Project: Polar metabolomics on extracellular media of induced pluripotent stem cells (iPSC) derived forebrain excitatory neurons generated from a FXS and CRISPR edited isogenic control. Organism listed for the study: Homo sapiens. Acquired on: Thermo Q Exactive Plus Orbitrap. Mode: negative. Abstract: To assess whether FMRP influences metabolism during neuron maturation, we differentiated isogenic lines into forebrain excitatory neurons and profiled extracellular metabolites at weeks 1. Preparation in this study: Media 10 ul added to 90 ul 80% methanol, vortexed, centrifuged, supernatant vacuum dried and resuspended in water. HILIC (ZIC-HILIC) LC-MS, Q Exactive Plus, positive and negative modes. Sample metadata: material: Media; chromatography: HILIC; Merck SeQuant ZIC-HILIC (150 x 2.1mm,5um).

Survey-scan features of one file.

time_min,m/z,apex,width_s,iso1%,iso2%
0.11,107.035,5.4e6,7,-,-
0.11,82.040,7.9e5,6,-,-
0.21,166.053,1.3e6,9,-,-
0.25,106.040,1.6e7,12,-,-
0.25,109.039,3.0e6,6,-,-
0.25,82.040,9.3e5,22,-,-
0.28,134.046,4.0e5,16,-,-
0.47,106.040,1.4e7,19,-,-
0.47,107.035,6.9e6,23,-,-
0.47,120.056,1.4e6,19,-,-
0.47,166.053,1.3e6,19,-,-
0.47,136.051,9.8e5,41,-,-
0.50,105.045,1.0e6,22,-,-
0.55,82.040,6.8e5,6,-,-
0.64,82.040,7.3e5,6,-,-
0.64,134.046,3.8e5,19,-,-
0.67,105.045,9.4e5,7,-,-
0.76,106.040,1.4e7,10,-,-
0.76,118.040,1.4e6,13,-,-
0.76,120.056,1.3e6,13,-,-
0.79,82.028,1.2e6,28,-,-
0.91,106.040,1.3e7,9,-,-
0.91,136.051,9.7e5,7,-,-
0.96,166.053,1.3e6,12,-,-
0.98,136.051,1.1e6,12,-,-
0.98,81.044,8.2e5,31,-,-
1.01,107.035,7.3e6,57,-,-
1.01,130.040,1.2e6,19,-,-
1.01,105.045,1.2e6,31,-,-
1.01,90.008,7.9e5,44,-,-
1.13,166.053,1.4e6,9,-,-
1.20,106.040,1.2e7,15,-,-
1.20,82.028,1.1e6,15,-,-
1.25,105.045,9.9e5,7,-,-
1.25,136.051,8.9e5,7,-,-
1.25,81.044,6.6e5,7,-,-
1.30,130.040,1.1e6,7,-,-
1.42,106.040,1.2e7,6,-,-
1.56,106.040,1.6e7,12,6,-
1.56,107.035,7.4e6,15,-,-
1.56,109.039,3.2e6,102,-,-
1.56,91.029,2.0e6,51,-,-
1.56,118.040,1.5e6,61,-,-
1.56,120.056,1.5e6,45,-,-
1.56,121.051,1.5e6,64,-,-
1.56,92.024,1.4e6,99,-,-
1.56,130.040,1.4e6,52,-,-
1.56,148.051,1.3e6,29,-,-
1.56,105.045,1.2e6,20,8,75
1.56,82.028,1.2e6,44,5,-
1.56,136.051,1.1e6,16,-,-
1.56,90.008,9.0e5,42,-,-
1.56,82.040,8.9e5,23,-,-
1.56,123.055,8.1e5,29,-,-
1.56,81.044,7.7e5,16,-,-
1.56,99.019,6.6e5,28,-,-
1.56,146.071,5.9e5,93,8,11
1.64,136.051,8.1e5,37,-,-
1.66,82.040,6.6e5,6,-,-
1.76,121.051,1.1e6,6,-,-
1.81,82.040,7.6e5,9,-,-
1.81,81.044,7.0e5,37,-,-
1.83,106.040,1.2e7,10,5,-
1.83,107.035,5.9e6,9,-,-
1.83,121.051,1.2e6,46,-,-
1.83,120.056,1.1e6,19,-,-
1.83,99.019,4.6e5,24,-,-
1.90,265.148,4.3e6,9,12,4
1.91,297.153,6.9e5,10,18,4
1.91,311.169,4.1e5,13,22,6
1.98,248.080,3.4e5,9,-,-
2.00,374.245,5.9e5,9,24,-
2.02,236.096,7.0e6,7,10,5
2.02,82.040,6.6e5,16,-,-
2.05,705.234,8.1e5,6,33,-
2.05,199.170,7.8e5,10,15,-
2.05,568.055,3.4e5,7,-,-
2.05,420.068,3.7e5,17,-,-
2.05,552.113,3.5e5,18,-,-
2.07,78.957,9.2e5,7,-,-
2.09,106.040,1.5e7,11,5,-
2.09,104.254,5.0e5,6,-,-
2.12,937.267,3.3e7,10,42,12
2.12,107.035,6.7e6,11,-,-
2.12,134.046,4.8e6,10,6,-
2.12,132.056,3.1e6,13,-,-
2.12,174.980,1.8e6,10,-,-
2.12,117.033,1.7e6,10,-,-
2.12,118.040,1.6e6,18,-,-
2.12,500.118,1.5e6,4,-,-
2.12,104.143,1.4e6,10,-,-
2.12,78.958,1.4e6,7,-,-
2.12,120.056,1.3e6,14,-,-
2.12,499.110,1.3e6,6,-,-
2.12,87.044,1.1e6,6,-,-
2.12,105.045,1.0e6,37,-,-
2.12,233.561,9.6e5,10,33,-
2.12,468.456,9.2e5,7,20,-
2.12,87.041,7.4e5,4,-,-
2.12,87.042,5.9e5,7,-,-
2.12,171.138,4.9e5,13,-,-
2.12,482.109,4.5e5,6,-,-
2.12,225.089,4.2e5,10,-,-
2.12,104.141,4.0e5,10,-,-
2.12,228.089,3.6e5,8,-,-
2.12,468.129,7.3e8,10,21,3
2.14,467.812,5.7e5,10,-,-
2.15,468.448,7.7e5,8,-,-
2.15,467.796,7.1e5,10,32,-
2.16,106.040,1.3e7,10,-,-
2.16,157.122,2.0e6,10,9,-
2.16,143.107,1.6e6,6,-,-
2.16,78.955,4.4e5,7,-,-
2.19,468.462,3.7e5,6,-,-
2.23,87.044,2.4e6,14,5,-
2.26,143.107,1.7e7,9,-,-
2.28,204.089,2.5e6,41,-,-
2.31,107.035,6.0e6,16,-,-
2.31,132.056,3.0e6,9,-,-
2.31,234.113,4.7e5,8,11,-
2.35,242.176,4.3e5,7,13,-
2.35,568.055,3.5e5,18,-,-
2.38,129.091,1.3e6,10,7,-
2.38,307.134,3.3e6,7,11,4
2.40,867.225,6.3e5,7,34,-
2.42,398.087,1.8e7,7,16,2
2.45,106.040,1.2e7,22,-,-
2.45,118.903,1.4e6,4,-,-
2.45,118.040,1.2e6,14,6,-
2.45,120.056,1.2e6,14,8,-
2.45,130.040,1.2e6,17,-,-
2.47,109.039,2.6e6,29,-,-
2.47,92.024,1.2e6,21,-,-
2.47,285.126,9.2e5,6,15,-
2.47,93.033,5.8e5,9,8,-
2.50,213.963,3.8e6,10,8,9
2.50,115.075,1.0e6,7,-,-
2.50,218.082,3.7e5,4,-,-
2.52,160.896,3.6e6,6,-,-
2.52,164.890,1.2e6,6,-,-
2.52,166.053,1.0e6,44,-,-
2.57,116.906,1.4e7,13,1,103
2.57,224.894,3.8e5,13,-,-
2.57,222.897,3.8e5,13,-,-
2.59,120.900,4.7e6,13,1,11
2.59,162.893,4.2e6,13,3,-
2.64,132.056,2.9e6,19,-,-
2.64,130.040,1.3e6,12,-,-
2.64,120.056,1.3e6,16,-,-
2.64,134.006,6.3e5,19,-,-
2.66,398.087,1.6e7,46,15,2
2.66,135.044,1.6e6,23,-,-
2.66,180.033,1.3e6,17,5,-
2.66,797.183,4.7e5,40,33,-
2.66,420.069,3.4e5,47,-,-
2.81,93.033,5.8e5,42,-,-
2.83,136.051,8.4e5,37,-,-
2.95,132.056,3.1e6,25,-,-
2.95,118.040,1.4e6,43,-,-
2.95,120.056,1.3e6,13,-,-
2.95,130.040,1.1e6,12,-,-
2.95,133.051,1.0e6,79,-,-
2.95,90.008,8.2e5,37,-,-
2.95,107.043,7.4e5,60,-,-
3.02,130.040,1.0e6,9,-,-
3.02,81.044,6.4e5,23,-,-
3.05,128.932,4.0e5,60,-,-
3.19,84.942,2.8e6,6,-,-
3.19,120.056,1.1e6,9,-,-
3.19,92.024,1.1e6,40,-,-
3.22,130.040,1.0e6,7,-,-
3.22,105.045,9.1e5,23,-,-
3.22,136.051,7.4e5,16,-,-
3.22,80.964,5.3e5,174,-,-
3.24,135.011,5.2e5,16,-,-
3.24,176.020,3.4e5,19,25,-
3.26,82.945,7.2e6,10,2,-
3.26,121.040,6.8e5,13,-,-
3.29,353.049,9.8e6,16,20,4
3.31,126.935,2.6e7,14,2,69
3.31,82.945,1.0e7,6,1,68
3.31,130.929,3.2e6,14,2,-
3.31,86.939,1.2e6,13,-,-
3.31,120.056,9.8e5,6,-,-
3.41,106.040,1.1e7,9,-,-
3.41,339.113,4.6e5,24,-,-
3.41,111.019,4.1e5,144,-,-
3.43,105.045,8.4e5,10,-,-
3.46,118.040,1.2e6,10,-,-
3.53,130.086,5.6e5,140,-,-
3.58,166.053,1.2e6,43,-,-
3.60,106.040,1.2e7,4,-,-
3.60,107.035,7.2e6,107,-,-
3.60,120.056,1.4e6,128,-,-
3.60,118.040,1.4e6,51,-,-
3.60,130.040,1.2e6,58,-,-
3.60,105.045,1.2e6,22,-,-
3.60,90.008,9.0e5,95,-,-
3.60,119.024,3.7e5,203,-,-
3.63,132.056,3.3e6,105,-,-
3.63,121.051,1.3e6,179,7,-
3.63,148.051,1.3e6,149,-,-
3.63,133.051,1.1e6,94,-,-
3.63,210.078,3.6e5,214,-,-
3.67,87.044,2.8e6,12,5,-
3.67,134.046,1.0e6,10,-,-
3.75,109.039,3.2e6,79,6,-
3.75,91.029,2.0e6,173,6,28
3.75,92.024,1.4e6,90,-,-
3.75,82.028,1.2e6,154,-,-
3.75,93.045,1.0e6,20,-,-
3.75,136.051,1.0e6,26,7,-
3.75,82.040,9.5e5,105,-,-
3.75,107.043,9.4e5,107,-,-
3.75,123.055,8.3e5,203,6,-
3.75,108.019,6.3e5,151,-,-
3.75,99.019,6.1e5,110,-,-
3.75,216.089,4.0e5,204,-,-
3.75,114.018,3.7e5,171,-,-
3.75,117.020,3.6e5,39,-,-
3.75,94.003,3.6e5,33,-,-
3.75,125.035,3.6e5,171,-,-
3.75,135.030,3.4e5,163,-,-
3.77,137.035,2.8e6,22,-,-
3.77,133.991,3.5e5,14,-,-
3.84,168.066,3.5e6,17,9,-
3.84,150.055,9.3e5,17,8,-
3.87,106.040,1.3e7,10,-,-
3.87,136.051,8.7e5,7,-,-
3.94,105.045,9.9e5,9,-,-
3.96,109.039,2.4e6,25,-,-
3.96,136.051,8.2e5,98,-,-
3.96,126.935,6.8e5,96,-,-
3.96,174.076,6.4e5,23,-,-
4.09,468.129,2.8e6,3,20,-
4.09,398.087,4.9e5,3,14,-
4.18,166.053,1.2e6,40,-,-
4.23,134.046,8.6e5,16,-,-
4.28,106.040,1.1e7,19,-,-
4.28,107.035,6.1e6,12,-,-
4.28,130.040,1.1e6,10,-,-
4.28,105.045,9.7e5,20,-,-
4.30,87.007,3.3e6,7,-,-
4.32,92.974,4.6e6,7,-,-
4.32,166.053,1.2e6,4,-,-
4.37,87.007,3.5e6,10,4,-
4.37,220.101,1.0e6,19,13,4
4.40,92.974,6.0e6,6,3,37
4.47,114.055,7.2e5,19,-,-
4.54,94.979,8.9e5,16,-,-
4.57,106.040,1.0e7,25,-,-
4.57,107.035,7.3e6,79,-,-
4.57,218.103,3.0e6,27,11,-
4.57,118.040,1.1e6,26,-,-
4.57,130.040,1.1e6,25,-,-
4.57,105.045,8.0e5,32,-,-
4.71,94.979,9.0e5,10,-,-
4.76,82.953,4.1e5,14,-,-
4.88,147.044,4.1e6,6,-,-
4.90,237.124,1.1e6,34,15,-
4.90,164.063,6.4e5,9,-,-
4.93,134.046,8.6e5,32,-,-
4.93,130.086,6.9e5,6,-,-
4.93,389.121,5.2e5,15,-,-
4.93,186.092,5.1e5,17,-,-
4.97,164.071,1.1e8,14,10,-
4.97,106.040,1.1e7,13,-,-
4.97,326.125,9.8e6,14,17,2
4.97,147.044,5.0e6,6,11,-
4.97,132.056,3.0e6,10,-,-
4.97,109.039,2.3e6,76,-,-
4.97,206.082,2.1e6,16,12,-
4.97,282.135,1.9e6,14,16,2
4.97,180.066,1.2e6,16,8,-
4.97,82.028,9.9e5,10,-,-
4.97,92.024,8.9e5,11,-,-
4.97,351.133,8.5e5,20,28,-
4.97,105.045,8.5e5,13,-,-
4.97,214.072,4.6e5,17,-,-
4.97,111.019,3.9e5,153,-,-
5.00,165.068,4.4e5,14,-,-
5.00,170.091,4.2e5,16,-,-
5.02,134.046,8.2e5,6,-,-
5.02,169.097,4.7e5,34,-,-
5.02,87.044,4.3e5,39,-,-
5.04,134.035,1.1e6,47,-,-
5.04,133.051,9.2e5,46,-,-
5.04,166.053,8.8e5,6,-,-
5.07,130.040,1.1e6,40,-,-
5.07,164.079,3.7e5,14,-,-
5.07,192.066,3.5e5,33,-,-
5.07,468.129,2.8e6,4,20,-
5.14,328.045,3.9e5,18,11,-
5.17,248.150,4.1e5,20,-,-
5.19,292.141,3.9e6,23,14,-
5.19,89.023,3.1e6,7,-,-
5.19,166.053,9.6e5,7,-,-
5.21,172.097,1.3e6,24,-,-
5.31,89.023,5.0e6,7,3,25
5.31,132.056,2.5e6,24,-,-
5.31,105.045,7.5e5,26,10,-
5.33,166.053,9.7e5,9,-,-
5.33,93.033,5.6e5,36,-,-
5.38,355.136,4.7e5,28,-,-
5.43,146.965,9.6e5,9,-,-
5.45,322.069,6.8e5,6,11,5
5.45,209.949,4.0e5,6,-,-
5.47,92.024,7.1e5,33,-,-
5.47,81.044,5.4e5,29,-,-
5.47,82.040,5.1e5,37,-,-
5.50,131.090,1.3e6,11,-,-
5.50,530.239,5.0e5,7,22,-
5.59,132.056,2.0e6,8,-,-
5.59,118.040,8.9e5,7,-,-
5.59,130.040,7.7e5,7,-,-
5.59,80.964,4.0e5,7,-,-
5.62,122.975,1.2e6,6,-,-
5.69,106.040,1.6e7,16,-,-
5.69,122.975,2.0e6,6,-,-
5.69,91.029,1.7e6,18,-,-
5.69,118.040,1.7e6,6,-,-
5.69,148.051,1.4e6,16,-,-
5.69,121.051,1.4e6,16,-,-
5.69,130.040,1.4e6,4,-,-
5.69,120.056,1.3e6,10,-,-
5.69,105.045,1.2e6,7,-,-
5.69,122.035,1.2e6,14,-,-
5.69,92.024,9.5e5,7,-,-
5.69,107.024,6.4e5,8,-,-
5.69,134.046,6.1e5,28,-,-
5.69,133.040,4.3e5,13,-,-
5.69,119.060,3.5e5,8,-,-
5.69,237.101,1.5e6,17,-,-
5.71,237.086,3.6e6,8,-,-
5.71,79.955,2.5e6,6,-,-
5.71,259.073,8.1e5,24,-,-
5.71,236.974,7.0e5,7,-,-
5.71,114.055,6.3e5,20,-,-
5.71,237.111,5.2e5,14,-,-
5.71,478.189,5.2e5,12,-,-
5.73,83.024,2.3e6,14,-,-
5.73,238.090,1.9e6,17,-,-
5.73,82.028,9.3e5,11,-,-
5.73,81.044,5.8e5,21,-,-
5.74,237.091,3.6e8,17,8,4
5.74,475.191,3.5e7,14,18,8
5.74,235.076,1.1e6,6,-,-
5.76,145.051,2.3e6,6,-,-
5.76,79.955,1.9e6,8,-,-
5.76,130.040,1.2e6,7,-,-
5.76,82.040,6.8e5,7,-,-
5.76,137.103,4.1e5,14,-,-
5.78,128.034,3.5e6,17,6,-
5.78,148.043,1.0e6,6,-,-
5.78,131.083,8.1e5,8,-,-
5.78,130.134,5.3e5,10,-,-
5.83,130.086,2.0e8,16,6,-
5.83,79.955,1.5e6,6,-,-
5.85,237.052,3.4e5,11,-,-
5.90,94.979,1.8e6,14,-,-
5.90,76.969,4.8e5,24,-,-
5.94,148.043,3.5e6,10,-,-
5.95,548.196,6.4e5,12,-,-
5.97,130.092,5.9e5,10,-,-
5.99,203.082,1.7e7,17,12,-
5.99,107.035,4.5e6,46,-,-
5.99,122.975,7.6e5,6,-,-
5.99,90.008,5.3e5,57,-,-
5.99,149.046,4.7e5,11,-,-
5.99,116.049,4.5e5,17,8,12
6.02,497.173,2.8e6,11,21,7
6.02,603.235,1.0e6,10,30,7
6.04,516.224,4.7e6,11,21,3
6.06,341.120,4.5e5,16,-,-
6.07,463.164,4.3e5,9,20,-
6.09,365.136,6.0e5,14,-,-
6.09,322.069,3.7e5,12,10,-
6.11,89.023,6.3e5,50,-,-
6.11,80.964,4.4e5,40,-,-
6.14,557.257,6.7e5,10,26,6
6.16,278.125,6.2e6,15,13,2
6.16,158.081,2.4e6,16,8,-
6.16,137.035,6.6e5,19,7,-
6.16,538.206,3.5e5,10,22,-
6.18,234.135,6.4e5,14,11,-
6.21,130.040,6.8e5,7,-,-
6.21,82.028,6.3e5,40,-,-
6.23,106.040,7.3e6,9,-,-
6.23,145.051,1.8e6,12,7,-
6.26,93.033,5.3e5,22,-,-
6.33,130.040,7.1e5,13,-,-
6.38,145.051,1.4e6,7,-,-
6.40,122.975,9.3e5,29,-,-
6.45,166.053,9.6e5,66,-,-
6.45,174.076,4.5e5,23,8,-
6.45,172.957,4.0e5,34,-,-
6.47,116.071,2.1e7,6,6,-
6.50,134.046,4.5e5,6,8,-
6.50,151.025,3.5e5,14,-,-
6.54,122.975,8.4e5,6,-,-
